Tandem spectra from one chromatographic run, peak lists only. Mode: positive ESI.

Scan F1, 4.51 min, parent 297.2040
strong (>30%): 297.2039 295.1899
medium (5-30%): 251.2116 195.0904

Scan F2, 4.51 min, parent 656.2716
strong (>30%): 195.0654 207.0653
medium (5-30%): 656.2726 597.1961 179.0702 403.1401 147.0444 196.0691 151.0388 208.0676 598.2041 175.0400
weak (<5%): 404.1403 119.0491 148.0471 180.0746 197.0671 205.0734

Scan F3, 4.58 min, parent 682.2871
strong (>30%): 221.0811
medium (5-30%): 207.0652 682.2867 623.2132 222.0844 179.0703 147.0441 624.2170
weak (<5%): 403.1385 177.0546 208.0690 175.0390 119.0490 223.0862 145.0282 180.0737 625.2206 404.1429

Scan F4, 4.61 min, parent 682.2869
strong (>30%): 221.0809 207.0654
medium (5-30%): 222.0842 682.2874 623.2125 179.0701 147.0441 624.2170
weak (<5%): 177.0548 403.1389 208.0684 175.0394 119.0495 223.0852 145.0282 180.0739 404.1449 148.0476

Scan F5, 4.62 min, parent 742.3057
strong (>30%): 251.0914
medium (5-30%): 207.0663 742.3064 252.0936 209.0801 177.0551
weak (<5%): 683.2327 208.0700 433.1487 253.0957 684.2385 210.0874 175.0394 434.1519

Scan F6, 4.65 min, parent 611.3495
strong (>30%): 245.1129
medium (5-30%): 296.1970 197.1290 583.3233 455.2658 395.2643 342.1810 169.1329 246.1169 492.3199 427.2694 584.3231 120.0812 207.0642 456.2672 472.2919 217.1367
weak (<5%): 393.2484

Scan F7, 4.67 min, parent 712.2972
strong (>30%): 251.0912
medium (5-30%): 207.0650 252.0947 712.2972 179.0699
weak (<5%): 147.0436 403.1382 653.2250 208.0685 175.0392 654.2251 253.0976

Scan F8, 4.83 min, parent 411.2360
strong (>30%): 263.0812 411.2355
medium (5-30%): 281.0917 309.0874 279.1935 264.0849 173.0429 263.2020 261.1789 282.0968 409.2159 310.0885 206.0828
weak (<5%): 280.1932 235.0897 392.1263 207.0888 121.0998

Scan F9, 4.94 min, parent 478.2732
strong (>30%): 333.1606
medium (5-30%): 334.1634 478.2686
weak (<5%): 198.0932 316.1350 210.0939 317.1324 120.0820 335.1761 121.0993 334.1124

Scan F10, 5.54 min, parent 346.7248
strong (>30%): 184.0729
medium (5-30%): 187.1230 124.9996 227.1528 185.0778 173.1180 107.0483 212.1281 146.0600
weak (<5%): 155.1055 175.1234 283.2194

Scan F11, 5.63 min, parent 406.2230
strong (>30%): 207.1005 263.0831
medium (5-30%): 281.0920 175.0716 243.0732 309.0885 208.1061 235.0812 264.0820 391.1204 310.0813 282.0999 181.0860

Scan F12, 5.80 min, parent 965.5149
strong (>30%): 965.5121
medium (5-30%): 507.1355
weak (<5%): 129.0547

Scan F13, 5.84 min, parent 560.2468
strong (>30%): 193.0855 560.2495
medium (5-30%): 263.0594 353.0888 194.0894 181.0850 379.2987 363.0655 261.0294 271.2013 283.2448 423.0804 104.1061 323.0822 184.0749

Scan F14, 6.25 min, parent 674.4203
strong (>30%): 245.0828
medium (5-30%): 246.0874 201.0931
weak (<5%): 186.0692 247.0792 142.0208 202.0997 143.0257 244.0763

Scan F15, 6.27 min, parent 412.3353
strong (>30%): 119.0847
medium (5-30%): 135.0816 107.0861
weak (<5%): 120.0882 133.0664 156.0802

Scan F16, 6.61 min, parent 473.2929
strong (>30%): 473.2932
medium (5-30%): 375.1832 207.0680 247.1000
weak (<5%): 209.0656 377.1817 232.0769 376.1862 208.0712 470.3485 236.1481 233.0826 303.1640 317.1801 471.3492 248.1054 234.0751 249.0943

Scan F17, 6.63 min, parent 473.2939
strong (>30%): 473.2930
medium (5-30%): 207.0679 375.1830 377.1822 236.1512 247.1006
weak (<5%): 376.1868 209.0703 208.0708 232.0749 470.3500 135.1139 471.3559 249.0968 303.1620

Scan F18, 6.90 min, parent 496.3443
strong (>30%): 184.0732
medium (5-30%): 313.2731 236.1487 124.9985 185.0766
weak (<5%): 155.0086 314.2855 326.2686 85.1013 98.9834

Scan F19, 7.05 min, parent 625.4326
strong (>30%): 622.0294
medium (5-30%): 623.0331 540.0063
weak (<5%): 477.9885 558.0156 475.9940 393.9685 541.0079 133.0867 455.9874 413.9756 415.9723 331.9556 177.1117

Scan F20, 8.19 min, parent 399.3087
strong (>30%): 399.3099
medium (5-30%): 175.0146
weak (<5%): 231.0796

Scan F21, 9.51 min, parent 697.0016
strong (>30%): 575.5070 563.3818 447.2943 597.4905 186.1255 505.3277 175.1375 389.2504 573.4954

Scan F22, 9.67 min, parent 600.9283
strong (>30%): 157.1183 365.1092 599.4186 81.0718

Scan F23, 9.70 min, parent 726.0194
strong (>30%): 603.5352 599.5019 148.9980 601.5164
medium (5-30%): 597.4866 723.4908 602.5202 604.5370 117.0914 724.4958 621.4138 505.3409 563.3782 215.1478 263.2370 598.4879 341.3050 600.5034

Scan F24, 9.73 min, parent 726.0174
strong (>30%): 603.5376 148.9957 602.5227 601.5197 389.2514 599.4999
medium (5-30%): 447.2891 563.3829 597.4877 175.1326 621.4189 505.3374 337.1075 600.5098 233.1758 575.5076 604.5392 723.4941

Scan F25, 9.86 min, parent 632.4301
strong (>30%): 632.4311
weak (<5%): 365.1066

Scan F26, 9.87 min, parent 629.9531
strong (>30%): 365.1155 157.1221 203.0514 146.0927

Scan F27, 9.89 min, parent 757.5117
strong (>30%): 184.0733 757.5204
medium (5-30%): 447.2971 563.3821 273.1862 186.1253 146.0941
weak (<5%): 505.3329 233.1744 389.2514 629.5408 185.0768 621.4265 390.2538 117.0925 175.1300 215.1418 115.0749

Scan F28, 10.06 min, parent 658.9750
strong (>30%): 149.0923 157.1217

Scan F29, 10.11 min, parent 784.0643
strong (>30%): 184.0729
medium (5-30%): 389.2500 505.3385 621.4254 117.0911 447.2873 186.1226 563.3768 233.1730 175.1324 679.4625 291.2194 781.7440 115.0747 215.1454
weak (<5%): 313.2003 429.2852 603.5359

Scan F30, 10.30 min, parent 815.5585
strong (>30%): 815.5610
medium (5-30%): 117.0924 447.2987 184.0725 679.4595 175.1333 505.3411 621.4268
weak (<5%): 186.1206 563.3773 157.1052 337.1014 737.5152 389.2552 233.1797 622.4186 564.3752 215.1432

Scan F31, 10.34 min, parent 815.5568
strong (>30%): 815.5616
medium (5-30%): 389.2487 563.3800 175.1311 186.1249 679.4543 447.2912 184.0725
weak (<5%): 737.5027 621.4160 117.0896 622.4064 505.3332 633.5893 157.1018 313.2023 738.4948 561.3628

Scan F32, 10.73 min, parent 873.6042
strong (>30%): 873.6006
medium (5-30%): 447.2911 621.4146 389.2509 679.4552 175.1325 795.5359 505.3307 117.0923 215.1423 563.3762
weak (<5%): 157.1026 853.5925 737.5074 854.5821 186.1250 233.1756 680.4601

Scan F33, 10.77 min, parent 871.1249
strong (>30%): 505.3360 186.1254 621.4086 175.1324 389.2524 737.5079 365.1067 117.0913 233.1755 679.4465 447.2964 331.2122 133.0850 795.5427 871.1179
medium (5-30%): 853.5779

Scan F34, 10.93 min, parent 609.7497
strong (>30%): 609.7471
medium (5-30%): 505.3309 380.2470 447.3038 389.2479 409.2697 563.3778 448.2958 157.1029 280.2655
weak (<5%): 297.2888

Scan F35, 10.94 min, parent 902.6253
strong (>30%): 902.6255
medium (5-30%): 679.4647 117.0905 447.2883 563.3776 505.3330 157.1216 738.5101 621.4124 99.0812 186.1236 737.5061
weak (<5%): 389.2519 175.1308 331.2115 680.4656 854.5927 853.5886

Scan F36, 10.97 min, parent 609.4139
strong (>30%): 609.4111
medium (5-30%): 563.3779 389.2561 447.2878 409.2730 117.0913 331.2098 467.3109 505.3306 554.3682

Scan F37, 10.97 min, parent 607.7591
strong (>30%): 389.2502 505.3337 605.4295 605.5530 447.2892 380.2393 563.3843 390.2559

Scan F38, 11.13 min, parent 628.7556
strong (>30%): 628.7564
medium (5-30%): 621.4215 447.2947 389.2524 563.3774 496.3296 409.2754 371.2325 496.8301 495.8293 506.3404 622.4213 409.7676 467.3072 505.3382

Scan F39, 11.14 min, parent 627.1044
strong (>30%): 624.0349
medium (5-30%): 389.2477 447.2907 623.0286 625.0348 438.2860 313.1978 621.4211 542.0089 467.8129 563.3798 467.3084 505.3476 117.0896 496.3171

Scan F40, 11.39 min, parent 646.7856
strong (>30%): 447.2931 409.2708 438.2899 563.3696 380.2522 117.0902 505.3400 409.7781

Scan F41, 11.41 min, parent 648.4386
strong (>30%): 648.4417
medium (5-30%): 505.3381 447.2954 389.2455 409.2680 380.2468 621.4151 438.2859 583.3917 496.8304
weak (<5%): 487.3221 554.3653 157.1038 117.0927 437.2805 467.3079 525.3527 371.2418

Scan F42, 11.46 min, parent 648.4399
strong (>30%): 648.4381
medium (5-30%): 447.2967 438.7880 563.3783 313.2001 496.3302 505.3350 409.2731 380.2481 621.4150 641.9391
weak (<5%): 554.3624 389.2503 487.3246

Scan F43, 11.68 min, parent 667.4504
strong (>30%): 667.4511
medium (5-30%): 447.2919 664.4345 621.4188 409.2649 505.3415 665.5218 649.4190 438.2869 380.2460 563.3753

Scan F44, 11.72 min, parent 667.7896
strong (>30%): 667.7876
medium (5-30%): 621.4139 563.3805 409.2627 351.2222 467.3061 505.3346 438.2907 400.2600 380.2466

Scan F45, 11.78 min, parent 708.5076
strong (>30%): 663.4522 607.3896 551.3275 495.2646 664.4566 608.3941 552.3290
medium (5-30%): 496.2715 665.4576 609.3987 439.2052 553.3402
weak (<5%): 440.2039 664.3891 708.5057 607.3027 497.2770

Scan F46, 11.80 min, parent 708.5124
strong (>30%): 607.3919 551.3287 663.4538 495.2657 608.3916 664.4561 552.3307
medium (5-30%): 496.2689 439.2036 665.4551 609.3947 553.3348
weak (<5%): 497.2719 708.5027 440.2003 610.3983 551.2040 383.1367

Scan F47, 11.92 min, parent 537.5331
strong (>30%): 282.2800 299.3073
medium (5-30%): 283.2809 281.2914 300.3115 535.3222
weak (<5%): 537.5355 282.2257 310.3121

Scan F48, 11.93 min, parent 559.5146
strong (>30%): 559.5184
weak (<5%): 559.3210 559.4001

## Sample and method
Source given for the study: food metagenome
Acquired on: maXis
Material: food
Method: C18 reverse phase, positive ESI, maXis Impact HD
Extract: ethanol-water
Project: GFOP - Food - Plate1-26;28
MassIVE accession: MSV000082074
